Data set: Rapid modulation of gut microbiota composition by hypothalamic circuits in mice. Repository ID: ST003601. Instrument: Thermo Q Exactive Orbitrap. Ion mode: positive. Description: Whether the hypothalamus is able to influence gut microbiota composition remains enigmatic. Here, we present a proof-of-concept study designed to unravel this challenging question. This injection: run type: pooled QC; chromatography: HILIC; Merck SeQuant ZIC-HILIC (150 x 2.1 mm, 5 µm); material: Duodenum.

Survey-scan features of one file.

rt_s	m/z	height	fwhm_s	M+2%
542	421.2100	7.2e4	32	-
545	518.3237	1.7e6	13	-
545	229.1545	1.5e6	13	-
545	154.0974	7.9e5	16	-
545	219.1336	2.5e5	13	-
545	486.2907	1.8e5	19	-
545	143.0815	1.7e5	16	-
549	138.0485	1.7e6	13	-
549	172.0966	1.4e6	13	-
549	155.0686	1.2e6	13	-
549	158.0678	1.1e6	13	-
549	104.0528	9.7e5	10	-
549	468.3080	9.6e5	10	-
549	630.3077	7.5e5	13	-
549	102.0549	4.6e5	16	-
549	147.0764	4.0e5	13	-
549	297.1440	3.5e5	23	-
549	130.0498	2.8e5	45	-
549	85.0606	6.0e4	29	-
552	105.0423	1.4e6	13	-
552	114.0914	1.3e6	35	-
552	61.0399	9.7e5	19	-
552	145.1335	9.4e5	13	-
552	533.3249	7.9e5	13	-
552	202.1184	7.9e5	13	-
552	86.0964	7.5e5	48	-
552	187.1075	3.3e5	16	-
552	79.9897	3.3e5	13	-
552	516.3004	1.7e5	26	-
552	140.0817	1.2e5	32	-
552	444.2811	1.2e5	19	-
552	226.1184	1.1e5	74	-
552	329.3240	1.1e5	81	-
552	106.0520	1.1e5	52	-
555	121.0990	6.4e5	13	-
555	124.0999	5.6e5	13	-
555	161.0918	4.4e5	13	-
555	144.0654	3.3e5	16	-
555	281.1492	2.3e5	10	-
555	430.2652	2.2e5	32	-
555	300.1993	1.7e5	19	-
555	599.3389	1.4e5	13	-
555	166.0807	1.3e5	55	-
555	172.9563	1.2e5	55	-
555	90.0606	1.2e5	16	-
555	82.0525	1.0e5	81	-
555	440.3363	9.7e4	58	-
555	184.9330	9.6e4	19	-
555	717.3335	9.2e4	19	-
555	155.0814	7.7e4	38	-
555	153.1021	7.5e4	32	-
555	409.3137	5.3e4	29	-
558	162.0569	1.2e6	10	-
558	318.2017	6.9e5	16	-
558	60.0811	4.6e5	52	-
558	83.0404	3.4e5	42	-
558	71.0371	3.1e5	19	-
558	243.1332	1.8e5	10	-
558	363.1686	1.6e5	32	-
558	73.0341	1.1e5	13	-
558	403.1968	9.4e4	16	-
561	713.0663	1.5e6	16	77
561	711.0693	1.3e6	16	-
561	179.0403	1.2e6	19	-
561	177.0433	1.1e6	19	-
561	717.0605	6.0e5	16	-
561	709.0727	5.6e5	16	-
561	338.0498	4.3e5	19	-
561	181.0375	3.9e5	19	-
561	88.0636	3.8e5	16	-
561	336.0527	2.5e5	13	-
561	342.0438	1.6e5	19	-
561	287.0438	1.3e5	16	-
561	105.0901	1.3e5	19	-
561	115.0947	7.6e4	36	-
561	100.0392	6.1e4	38	-
565	167.0484	8.4e5	22	-
565	340.0469	4.2e5	19	-
565	719.0573	2.9e5	16	-
565	285.0466	2.5e5	16	-
565	174.1276	5.0e4	29	-
568	261.1441	1.8e6	26	-
568	434.2063	5.6e5	13	-
568	271.1397	3.1e5	13	-
568	128.0817	2.8e5	19	-
568	108.0574	1.4e5	32	-
568	501.3028	7.1e4	22	-
568	86.0236	4.0e4	32	-
571	146.1174	9.4e5	29	-
571	377.1847	9.1e5	13	-
571	61.0399	7.6e5	13	-
571	332.1810	5.7e5	32	-
571	477.2812	2.7e5	19	-
571	190.1072	2.6e5	16	-
571	346.1968	2.6e5	13	-
571	129.0658	2.4e5	51	-
571	461.2601	2.1e5	19	-
571	217.1545	1.7e5	38	-
571	160.0968	1.6e5	26	-
571	186.1123	1.6e5	19	-
571	174.1124	1.5e5	22	-
571	213.9826	1.1e5	42	-
571	388.2534	8.2e4	68	-
571	89.0709	6.6e4	35	-
571	256.1753	6.5e4	32	-
571	92.0368	6.1e4	29	-
571	81.0414	5.2e4	32	-
571	169.0970	5.1e4	48	-
571	153.0659	4.7e4	22	-
574	215.1388	1.0e6	13	-
574	295.1284	9.8e5	13	-
574	118.0930	9.6e5	9	-
574	456.2811	9.1e5	10	-
574	758.5690	8.7e5	19	18
574	357.2127	7.0e5	26	-
574	423.2598	6.7e5	13	-
574	182.9850	6.6e5	57	-
574	786.6001	6.5e5	22	-
574	286.1756	6.1e5	19	-
574	397.2441	5.6e5	13	-
574	96.0637	4.9e5	96	-
574	111.0554	4.1e5	35	-
574	462.2349	3.8e5	9	-
574	118.0757	3.6e5	9	-
574	460.2763	3.2e5	19	-
574	330.2018	3.2e5	16	-
574	543.3128	3.0e5	13	-
574	533.2716	2.9e5	19	-
574	401.2391	2.4e5	26	-
574	142.0862	2.0e5	19	-
574	391.1986	1.9e5	16	-
574	168.0766	1.8e5	103	-
574	447.2231	1.7e5	16	-
574	152.0649	1.7e5	51	-
574	127.0864	1.5e5	35	-
574	784.5804	1.2e5	13	-
574	810.5981	1.1e5	32	-
574	306.2787	1.1e5	74	-
574	613.3534	1.0e5	19	-
574	197.0007	1.0e5	29	-
574	217.1180	1.0e5	22	-
574	378.1664	1.0e5	32	-
574	184.9854	9.5e4	29	-
574	115.0633	9.2e4	29	-
574	96.0443	8.1e4	35	-
574	514.2861	7.8e4	13	-
574	98.0600	6.6e4	42	-
574	152.1069	6.5e4	32	-
574	111.0201	5.8e4	29	-
578	387.2232	1.4e6	16	-
578	247.1285	8.0e5	19	-
578	136.0426	7.5e5	10	-
578	159.1127	6.9e5	13	-
578	446.2602	3.7e5	22	-
578	126.1040	3.6e5	10	-
578	318.1654	3.6e5	16	-
578	405.2339	3.6e5	13	-
578	416.2498	3.5e5	22	-
578	605.3280	2.7e5	13	-
578	292.1319	2.7e5	29	-
578	322.1429	2.5e5	22	-
578	587.3393	2.2e5	16	-
578	201.1231	2.0e5	26	-
578	382.1965	1.8e5	22	-
578	338.1705	1.6e5	22	-
578	125.0709	1.4e5	78	-
578	527.3184	1.3e5	26	-
578	489.2528	9.9e4	26	-
578	285.1011	9.6e4	16	-
578	474.2554	9.3e4	22	-
578	502.4976	8.8e4	48	-
578	97.0760	7.5e4	29	-
578	100.1121	6.7e4	22	-
578	83.0497	6.3e4	29	-
581	644.3607	2.4e5	13	-
581	431.2492	1.9e5	16	-
581	142.1105	1.1e5	22	-
581	415.2658	1.0e5	13	-
581	167.0815	9.0e4	26	-
581	152.0817	7.2e4	29	-
581	123.0855	6.8e4	29	-
584	359.2284	1.3e6	13	-
584	184.0638	1.1e6	10	-
584	74.0964	1.1e6	70	-
584	272.1601	1.0e6	16	-
584	336.1581	8.7e5	19	-
584	472.2760	6.8e5	13	-
584	61.0399	6.6e5	32	-
584	304.1862	5.6e5	26	-
584	376.1861	5.4e5	26	-
584	361.2076	5.1e5	16	-
584	117.1024	4.1e5	16	-
584	243.1336	3.7e5	19	-
584	458.2608	3.4e5	16	-
584	399.2709	3.1e5	10	-
584	242.1496	3.0e5	19	-
584	520.2763	2.9e5	10	-
584	490.2867	2.6e5	13	-
584	486.2912	2.1e5	13	-
584	195.1227	1.6e5	32	-
584	81.0472	1.5e5	35	-
584	409.2438	1.4e5	45	-
584	108.0576	1.2e5	23	-
584	180.1019	9.1e4	29	-
584	228.1338	8.2e4	23	-
584	224.0116	8.0e4	16	-
584	380.1813	7.8e4	26	-
584	192.1018	7.4e4	19	-
584	106.0685	6.6e4	19	-
584	132.1427	5.5e4	26	-
587	279.1336	1.6e6	13	-
587	144.9821	9.4e5	124	-
587	148.0604	8.4e5	19	-
587	116.0818	4.7e5	13	-
587	334.1967	3.7e5	16	-
587	122.0269	3.1e5	45	-
587	88.0393	3.0e5	86	-
587	488.2498	2.9e5	16	-
587	430.2655	2.4e5	48	-
587	348.1584	1.7e5	13	-
587	389.2023	1.5e5	13	-
587	173.1284	1.2e5	16	-
587	536.2710	1.2e5	22	-
587	332.1701	1.2e5	19	-
587	492.2453	1.1e5	22	-
587	555.3137	1.0e5	19	-
587	487.2870	9.5e4	22	-
587	488.2705	7.1e4	45	-
587	81.0642	6.8e4	68	-
587	132.0656	6.6e4	42	-
587	97.0396	4.9e4	35	-
590	294.1444	1.5e6	10	-
590	290.1706	1.5e6	13	-
590	261.1442	1.2e6	13	-
590	177.0869	7.1e5	19	-
590	343.1971	6.6e5	26	-
590	587.3030	6.3e5	13	-
590	141.0658	5.8e5	16	-
590	447.2443	4.2e5	13	-
590	198.0971	3.6e5	13	-
590	139.0501	2.9e5	22	-
590	531.3120	1.9e5	38	-
590	173.0920	1.5e5	68	-
590	454.2650	1.3e5	13	-
590	344.1813	1.3e5	26	-
590	413.2389	1.2e5	19	-
590	502.2858	1.2e5	26	-
590	81.0253	6.3e4	35	-
594	118.0653	5.4e5	22	-
597	191.1049	1.0e6	10	-
597	331.1972	6.0e5	23	-
597	324.1551	5.8e5	22	-
597	403.2182	3.2e5	19	-
597	414.2336	2.6e5	25	-
600	388.2182	4.4e5	13	-
603	118.0774	1.8e6	19	-
603	253.1178	9.5e5	13	-
603	231.1450	5.4e5	16	-
603	176.1394	5.2e5	13	-
603	156.0421	4.6e5	13	-
603	113.0710	2.4e5	25	-
603	92.0023	2.1e5	13	-
603	82.0526	1.3e5	73	-
606	251.1055	1.9e5	12	-
606	68.0496	9.8e4	32	-
609	317.1816	1.2e6	12	-
609	152.0705	8.7e5	29	-
609	280.1288	4.0e5	9	-
609	302.1706	2.3e5	19	-
609	432.2442	2.1e5	25	-
613	117.0677	1.6e6	9	-
613	245.1606	1.5e6	13	-
613	143.0815	7.9e5	10	-
613	67.0418	6.5e5	77	-
613	161.0920	5.4e5	13	-
613	157.0972	4.5e5	10	-
613	146.9803	4.3e5	76	-
613	387.2233	3.4e5	16	-
613	402.2342	2.7e5	28	-
613	417.2340	2.0e5	13	-
613	496.3390	1.8e5	10	-
613	517.2967	1.4e5	10	-
616	115.0867	1.7e6	13	-
616	76.0757	1.4e6	13	-
616	246.1444	1.3e6	13	-
616	141.0659	6.1e5	22	-
616	320.1810	3.7e5	22	-
616	347.1920	2.8e5	19	-
616	117.1024	2.2e5	13	-
616	322.1429	1.1e5	13	-
616	458.2604	9.6e4	28	-
619	83.0651	1.9e5	16	-
619	81.0423	1.4e5	19	-
619	67.0292	1.1e5	121	-
619	226.1184	9.5e4	19	-
622	128.0705	1.7e6	13	-
622	79.9894	1.4e6	22	-
622	219.1338	1.0e6	13	-
622	243.1826	9.2e5	19	-
622	108.0682	6.8e5	191	-
622	67.0418	6.6e5	70	-
622	94.0526	6.4e5	195	-
622	221.1696	5.5e5	13	-
622	515.2817	5.1e5	19	-
622	196.0969	5.1e5	16	-
622	318.1656	3.8e5	25	-
622	441.7876	3.7e5	13	-
622	290.1598	3.1e5	9	-
622	127.0865	2.8e5	22	-
622	377.2023	2.6e5	16	-
622	391.2182	2.2e5	25	-
622	81.0471	1.9e5	19	-
622	485.3583	1.8e5	13	-
622	274.0220	1.7e5	38	-
622	387.2599	1.6e5	16	-
622	212.0949	1.5e5	19	-
622	316.1863	1.5e5	19	-
622	209.0920	1.2e5	13	-
622	93.0448	1.2e5	22	-
622	454.3023	1.0e5	13	-
622	344.2274	7.7e4	19	-
625	74.0965	1.4e6	44	-
625	132.1061	1.2e6	19	-
625	105.0423	1.1e6	19	-
625	132.0960	8.7e5	19	-
625	79.0291	8.2e5	191	-
625	122.0270	6.0e5	25	-
625	106.0863	4.9e5	9	-
625	88.0757	4.4e5	35	-
625	204.1342	2.9e5	22	-
625	66.0340	2.8e5	763	-
625	129.1023	2.1e5	22	-
625	444.2444	1.6e5	22	-
625	106.0525	1.5e5	22	-
625	154.0861	1.4e5	51	-
625	155.1180	1.1e5	51	-
625	310.1401	1.0e5	16	-
625	139.0503	8.8e4	16	-
625	282.2789	7.8e4	48	-
628	64.0160	1.8e6	16	-
628	126.0550	1.5e6	16	-
628	138.1157	1.3e6	13	-
628	133.0989	1.0e6	13	-
628	200.1643	9.8e5	16	-
628	357.2491	9.5e5	13	-
628	130.1591	8.9e5	127	-
628	92.1102	7.7e5	16	-
628	62.0603	7.7e5	19	-
628	61.0399	7.4e5	22	-
628	123.0968	6.9e5	13	-
628	186.1487	6.8e5	16	-
628	77.0912	6.7e5	13	-
628	152.0542	6.5e5	19	-
628	116.1070	6.3e5	16	-
628	172.1330	5.9e5	16	-
628	88.1120	5.8e5	25	-
628	134.0812	5.4e5	16	-
628	533.3248	4.8e5	10	-
628	158.1173	4.5e5	19	-
628	144.0653	4.1e5	22	-
628	96.0444	3.8e5	13	-
628	184.1333	3.3e5	22	-
628	142.0860	3.3e5	22	-
628	120.0556	2.8e5	32	-
628	616.3292	2.8e5	16	-
628	110.0600	2.6e5	32	-
628	159.1126	2.6e5	10	-
628	112.0757	2.5e5	16	-
628	152.0649	2.3e5	32	-
628	142.1227	2.3e5	29	-
628	430.2296	2.3e5	9	-
628	184.0942	2.1e5	13	-
628	130.0498	2.1e5	29	-
628	575.2817	1.9e5	16	-
628	131.0896	1.9e5	22	-
628	153.0659	1.8e5	29	-
628	329.3237	1.8e5	25	-
628	136.0425	1.6e5	35	-
628	170.1176	1.6e5	29	-
628	104.0529	1.5e5	25	-
628	216.1230	1.4e5	10	-
628	148.0600	1.3e5	25	-
628	787.6030	1.3e5	19	-
628	102.0662	1.2e5	29	-
628	83.0668	9.0e4	22	-
628	107.0491	7.8e4	41	-
628	111.0917	7.5e4	19	-
628	81.0642	7.0e4	25	-
632	162.1034	1.8e6	22	-
632	127.0502	1.1e6	9	-
632	162.0562	1.1e6	16	-
632	219.0797	9.2e5	9	-
632	162.1237	8.8e5	16	-
632	162.0993	7.8e5	13	-
632	83.0581	6.5e5	29	-
632	317.1815	3.3e5	13	-
632	60.0811	3.0e5	19	-
632	218.1210	2.9e5	25	-
632	220.1329	2.4e5	19	-
632	406.0502	2.3e5	9	-
